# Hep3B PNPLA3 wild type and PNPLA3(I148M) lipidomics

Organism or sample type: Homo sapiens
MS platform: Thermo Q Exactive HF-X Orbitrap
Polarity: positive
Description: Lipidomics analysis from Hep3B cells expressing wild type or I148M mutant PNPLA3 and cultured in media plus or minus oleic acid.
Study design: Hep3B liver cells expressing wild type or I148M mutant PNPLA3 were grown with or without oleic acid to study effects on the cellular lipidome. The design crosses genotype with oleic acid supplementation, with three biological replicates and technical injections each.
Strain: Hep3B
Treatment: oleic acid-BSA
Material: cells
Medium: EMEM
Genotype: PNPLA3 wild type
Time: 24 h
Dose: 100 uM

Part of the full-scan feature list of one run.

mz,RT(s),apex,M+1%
257.226,1367,5.3e5,-
894.884,1368,2.0e6,65
751.710,1368,1.2e6,63
1458.376,1369,1.3e6,67
1457.375,1369,7.4e5,-
776.728,1369,5.9e5,64
750.712,1370,1.2e6,-
1021.913,1372,6.1e6,72
1072.983,1372,2.8e6,89
1037.887,1372,2.0e6,69
1045.979,1372,1.0e6,-
717.674,1373,1.4e6,39
603.534,1373,8.4e5,48
1059.001,1373,6.1e5,79
995.898,1375,6.5e6,67
1046.968,1375,3.0e6,71
1011.869,1375,1.9e6,79
577.519,1376,9.6e5,41
1032.985,1376,9.0e5,48
691.660,1376,8.6e5,67
369.351,1378,5.0e6,26
1379.328,1378,1.1e6,120
934.915,1378,7.5e5,72
969.883,1379,2.7e6,61
1020.952,1379,1.3e6,59
1030.974,1384,1.8e6,79
1071.005,1387,2.5e6,80
760.690,1388,7.3e5,-
1004.958,1389,2.7e6,71
1331.250,1391,1.9e6,115
1241.021,1392,6.4e5,102
948.930,1394,1.0e6,72
778.744,1394,6.1e5,-
978.942,1395,1.7e6,74
1044.989,1399,4.5e6,73
1492.370,1401,2.2e6,143
808.754,1401,1.1e6,66
757.684,1401,1.1e6,60
1470.396,1401,1.0e6,108
243.211,1401,5.8e5,-
287.273,1401,5.3e5,-
735.701,1401,5.3e5,44
779.739,1402,1.7e6,49
1104.045,1402,1.3e6,105
760.675,1402,7.8e5,-
726.691,1402,7.7e5,-
257.226,1402,6.4e5,-
1281.052,1404,2.0e6,92
1018.973,1405,6.5e6,71
1513.437,1405,5.4e5,147
383.367,1409,5.6e5,22
848.770,1411,5.3e6,57
992.958,1411,5.0e6,76
874.786,1411,4.5e6,69
930.849,1411,4.4e6,67
822.754,1411,2.7e6,64
824.769,1411,2.2e6,-
577.518,1411,1.6e6,-
881.756,1411,1.5e6,-
603.534,1411,1.4e6,-
907.772,1411,1.2e6,-
760.676,1414,6.9e5,-
369.351,1418,2.1e6,-
1099.035,1418,6.1e5,86
1399.312,1424,9.7e5,123
717.612,1424,9.6e5,-
1073.020,1429,8.8e5,76
986.883,1430,5.6e5,18
1047.004,1433,5.3e5,92
234.097,1434,1.2e6,-
1543.484,1442,4.8e6,113
780.759,1442,3.8e6,62
1548.436,1442,6.1e5,117
739.570,1442,5.6e5,-
760.675,1444,6.4e5,-
1020.988,1450,5.5e5,65
663.639,1457,7.2e5,-
1491.453,1461,1.4e6,115
369.351,1462,3.8e6,28
271.151,1485,1.7e6,-
760.689,1488,7.9e5,-
369.351,1488,5.9e5,28
504.041,1499,7.7e5,21
760.675,1499,5.9e5,-
729.659,1500,2.5e6,-
1027.911,1500,9.6e5,71
708.609,1501,6.1e5,-
441.297,1501,5.3e5,29
213.087,1502,1.5e6,-
217.105,1502,1.2e6,-
498.901,1502,6.0e5,-
215.125,1502,5.9e5,-
226.952,1502,4.9e6,5
294.939,1502,1.5e6,-
288.922,1502,1.4e6,-
362.926,1502,1.2e6,-
430.914,1502,1.0e6,-
242.926,1502,8.4e5,-
356.909,1502,5.7e5,-
249.155,1503,9.7e5,16
